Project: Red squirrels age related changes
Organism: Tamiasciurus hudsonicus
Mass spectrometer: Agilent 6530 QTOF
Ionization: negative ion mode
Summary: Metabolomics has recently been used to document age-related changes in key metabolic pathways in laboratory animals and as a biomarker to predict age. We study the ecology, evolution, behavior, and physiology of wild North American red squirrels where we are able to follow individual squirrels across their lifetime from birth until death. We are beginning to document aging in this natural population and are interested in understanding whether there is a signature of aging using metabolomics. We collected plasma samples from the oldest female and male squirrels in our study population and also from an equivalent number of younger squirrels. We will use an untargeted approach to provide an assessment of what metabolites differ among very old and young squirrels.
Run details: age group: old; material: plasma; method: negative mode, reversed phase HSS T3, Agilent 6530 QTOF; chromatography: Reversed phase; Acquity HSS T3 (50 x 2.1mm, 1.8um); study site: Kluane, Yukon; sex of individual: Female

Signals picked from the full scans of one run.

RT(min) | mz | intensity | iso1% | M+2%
2.14 | 87.009 | 1.2e3 | - | -
2.17 | 265.036 | 1.2e3 | - | -
2.18 | 147.066 | 3.0e3 | - | -
2.19 | 129.020 | 1.4e3 | - | -
2.19 | 255.822 | 3.3e3 | - | -
2.24 | 190.050 | 5.7e3 | 22 | -
2.24 | 275.065 | 3.5e3 | 18 | -
2.24 | 265.034 | 1.5e3 | - | -
2.25 | 133.050 | 1.4e3 | - | -
2.29 | 117.055 | 5.6e3 | 11 | -
2.29 | 185.043 | 1.2e3 | - | -
2.30 | 167.047 | 5.7e3 | - | -
2.30 | 174.993 | 1.8e3 | - | -
2.33 | 183.027 | 6.8e3 | - | -
2.34 | 174.991 | 1.6e3 | - | -
2.34 | 172.998 | 3.2e3 | - | -
2.35 | 251.014 | 1.2e3 | - | -
2.35 | 227.054 | 1.2e3 | - | -
2.36 | 253.068 | 1.7e3 | - | -
2.36 | 283.070 | 1.3e3 | - | -
2.37 | 240.913 | 1.5e3 | - | -
2.37 | 244.997 | 1.2e3 | - | -
2.38 | 207.836 | 1.9e3 | - | -
2.38 | 205.839 | 1.7e3 | - | -
2.44 | 140.986 | 2.6e3 | - | -
2.49 | 197.023 | 1.8e3 | - | -
2.49 | 275.055 | 1.6e3 | - | -
2.50 | 310.001 | 1.8e3 | - | -
2.51 | 215.033 | 5.9e3 | 9 | 41
2.51 | 289.944 | 5.1e3 | - | -
2.51 | 300.045 | 2.4e3 | - | -
2.51 | 207.051 | 2.0e3 | - | -
2.51 | 216.981 | 1.4e3 | - | -
2.52 | 291.942 | 2.9e3 | - | -
2.52 | 295.050 | 2.5e3 | - | -
2.52 | 419.046 | 1.8e3 | 39 | 45
2.52 | 565.196 | 1.4e3 | - | -
2.52 | 276.084 | 1.4e3 | - | -
2.52 | 225.058 | 1.3e3 | - | -
2.53 | 293.054 | 5.5e3 | - | -
2.53 | 284.014 | 1.8e3 | - | -
2.53 | 188.092 | 1.5e3 | - | -
2.53 | 326.909 | 1.2e3 | - | -
2.54 | 344.134 | 1.7e3 | - | -
2.54 | 419.117 | 2.3e3 | 28 | -
2.55 | 222.030 | 6.7e3 | 15 | -
2.55 | 245.113 | 3.3e3 | 16 | -
2.55 | 294.035 | 2.8e3 | - | -
2.55 | 413.104 | 1.4e3 | 42 | -
2.55 | 109.029 | 1.4e3 | - | -
2.56 | 300.047 | 2.3e3 | - | -
2.57 | 683.266 | 4.5e3 | 44 | 12
2.57 | 564.193 | 3.7e3 | - | -
2.57 | 260.059 | 3.3e3 | - | -
2.57 | 147.048 | 2.3e3 | - | -
2.57 | 175.059 | 2.1e3 | - | -
2.57 | 445.119 | 2.0e3 | - | -
2.57 | 200.047 | 1.8e3 | - | -
2.57 | 712.221 | 1.7e3 | 38 | -
2.57 | 290.012 | 1.5e3 | - | -
2.58 | 224.028 | 2.4e3 | - | -
2.59 | 237.066 | 2.0e3 | - | -
2.59 | 185.043 | 1.2e3 | - | -
2.59 | 131.034 | 7.7e3 | - | -
2.59 | 235.074 | 1.6e3 | - | -
2.59 | 59.014 | 1.2e3 | - | -
2.60 | 335.055 | 1.2e3 | - | -
2.63 | 144.066 | 6.3e3 | - | -
2.64 | 217.028 | 1.3e3 | - | -
2.65 | 120.997 | 1.8e3 | - | -
2.65 | 175.062 | 1.5e3 | - | -
2.69 | 164.936 | 1.4e3 | - | -
2.73 | 257.819 | 2.0e3 | - | -
2.73 | 190.984 | 1.6e3 | - | -
2.76 | 255.822 | 2.1e3 | - | -
2.77 | 207.930 | 1.2e3 | - | -
2.78 | 205.839 | 1.8e3 | - | -
2.79 | 313.055 | 1.7e3 | - | -
2.81 | 207.836 | 1.9e3 | - | -
2.83 | 287.088 | 3.9e3 | 17 | -
2.83 | 241.083 | 1.6e3 | - | -
2.84 | 277.059 | 5.4e3 | 14 | 36
2.85 | 178.977 | 1.9e3 | - | -
2.85 | 257.819 | 1.9e3 | - | -
2.88 | 223.028 | 2.9e3 | - | -
2.89 | 291.016 | 2.7e3 | - | -
2.89 | 259.004 | 1.5e3 | - | -
2.89 | 280.987 | 1.6e3 | - | -
2.89 | 87.045 | 1.3e3 | - | -
2.90 | 73.030 | 1.6e3 | - | -
2.91 | 180.036 | 1.4e3 | - | -
2.96 | 197.024 | 1.2e3 | - | -
2.99 | 145.051 | 2.5e3 | - | -
2.99 | 175.014 | 1.4e3 | - | -
2.99 | 146.939 | 1.2e3 | - | -
3.01 | 161.080 | 5.9e3 | 10 | -
3.03 | 156.066 | 1.8e3 | - | -
3.03 | 158.082 | 1.3e3 | - | -
3.04 | 164.934 | 1.3e3 | - | -
3.08 | 185.043 | 3.0e3 | - | -
3.08 | 59.015 | 1.3e3 | - | -
3.09 | 242.942 | 1.5e3 | - | -
3.09 | 175.011 | 1.7e3 | - | -
3.12 | 197.037 | 1.3e3 | - | -
3.14 | 380.164 | 1.3e3 | - | -
3.16 | 180.973 | 1.5e3 | - | -
3.17 | 461.094 | 2.3e3 | 22 | -
3.19 | 190.928 | 1.7e3 | - | -
3.19 | 164.932 | 1.6e3 | - | -
3.19 | 197.033 | 1.3e3 | - | -
3.22 | 180.015 | 2.0e3 | - | -
3.23 | 207.051 | 2.2e3 | - | -
3.25 | 157.012 | 1.4e3 | - | -
3.27 | 141.015 | 2.6e3 | - | -
3.29 | 197.023 | 1.3e3 | - | -
3.33 | 205.839 | 1.8e3 | - | -
3.34 | 313.089 | 1.2e3 | - | -
3.36 | 256.076 | 1.8e3 | - | -
3.38 | 254.079 | 5.5e3 | - | -
3.38 | 286.090 | 5.3e3 | 14 | -
3.38 | 437.214 | 2.4e3 | - | -
3.38 | 256.078 | 2.0e3 | 25 | -
3.39 | 276.061 | 2.8e3 | 17 | 40
3.39 | 257.816 | 1.6e3 | - | -
3.41 | 378.112 | 1.5e3 | 38 | -
3.41 | 102.956 | 1.2e3 | - | -
3.41 | 313.058 | 1.2e3 | - | -
3.42 | 211.061 | 2.3e3 | - | -
3.43 | 176.038 | 3.5e3 | - | -
3.44 | 207.930 | 1.2e3 | - | -
3.45 | 212.051 | 1.4e3 | - | -
3.45 | 197.023 | 1.3e3 | - | -
3.47 | 174.956 | 5.0e3 | - | -
3.49 | 146.980 | 1.2e3 | - | -
3.49 | 164.932 | 1.2e3 | - | -
3.50 | 194.047 | 1.4e3 | - | -
3.56 | 242.932 | 1.7e3 | - | -
3.56 | 253.031 | 1.4e3 | - | -
3.58 | 247.014 | 1.5e3 | - | -
3.58 | 202.034 | 1.3e3 | - | -
3.58 | 153.032 | 1.3e3 | - | -
3.58 | 297.119 | 1.2e3 | - | -
3.58 | 240.099 | 1.2e3 | - | -
3.59 | 175.014 | 6.8e3 | - | -
3.59 | 71.051 | 4.1e3 | - | -
3.59 | 297.115 | 1.4e3 | - | -
3.59 | 241.920 | 1.2e3 | - | -
3.59 | 461.093 | 4.3e3 | 20 | -
3.59 | 177.012 | 2.2e3 | - | -
3.60 | 235.118 | 1.7e3 | 21 | -
3.61 | 213.039 | 2.9e3 | - | -
3.62 | 285.095 | 2.5e3 | 16 | -
3.63 | 343.127 | 4.7e3 | 23 | 58
3.63 | 237.044 | 2.7e3 | 17 | -
3.63 | 351.085 | 2.2e3 | - | -
3.63 | 315.101 | 1.4e3 | - | -
3.63 | 330.951 | 1.2e3 | - | -
3.64 | 300.073 | 1.3e3 | - | -
3.65 | 335.087 | 2.7e3 | - | -
3.65 | 487.113 | 2.0e3 | 31 | -
3.65 | 83.051 | 1.9e3 | - | -
3.65 | 189.077 | 1.3e3 | - | -
3.66 | 371.123 | 5.8e3 | 24 | 47
3.66 | 203.010 | 1.7e3 | - | -
3.66 | 181.027 | 1.5e3 | - | -
3.66 | 303.071 | 1.4e3 | - | -
3.66 | 61.989 | 1.3e3 | - | -
3.66 | 667.173 | 1.2e3 | 50 | 66
3.66 | 204.213 | 1.2e3 | - | -
3.67 | 212.003 | 4.7e3 | - | -
3.67 | 243.050 | 3.9e3 | 17 | -
3.67 | 167.032 | 2.8e3 | - | -
3.67 | 393.106 | 2.0e3 | 27 | 55
3.67 | 491.118 | 1.8e3 | 40 | 75
3.67 | 262.044 | 1.8e3 | - | -
3.67 | 249.087 | 1.5e3 | - | -
3.67 | 667.179 | 1.3e3 | 55 | 64
3.67 | 387.091 | 1.2e3 | - | -
3.67 | 313.087 | 1.2e3 | - | -
3.68 | 841.306 | 3.4e3 | 52 | 81
3.68 | 657.221 | 2.6e3 | 53 | 66
3.68 | 194.081 | 1.3e3 | - | -
3.68 | 868.265 | 1.3e3 | 62 | -
3.68 | 499.065 | 1.3e3 | 38 | 67
3.68 | 649.211 | 1.2e3 | - | -
3.69 | 870.259 | 2.5e3 | 59 | 71
3.69 | 655.224 | 2.1e3 | 38 | -
3.69 | 265.035 | 2.0e3 | - | -
3.69 | 651.205 | 1.8e3 | 35 | 69
3.69 | 839.310 | 1.6e3 | 60 | -
3.69 | 702.147 | 1.3e3 | - | -
3.69 | 433.145 | 5.1e3 | 29 | -
3.69 | 299.071 | 3.7e3 | - | -
3.69 | 265.040 | 1.9e3 | - | -
3.69 | 497.138 | 1.7e3 | - | -
3.69 | 499.132 | 1.6e3 | 30 | 38
3.69 | 116.051 | 1.5e3 | - | -
3.70 | 511.123 | 4.0e3 | 30 | 39
3.70 | 489.108 | 2.5e3 | 29 | -
3.70 | 301.066 | 2.3e3 | - | -
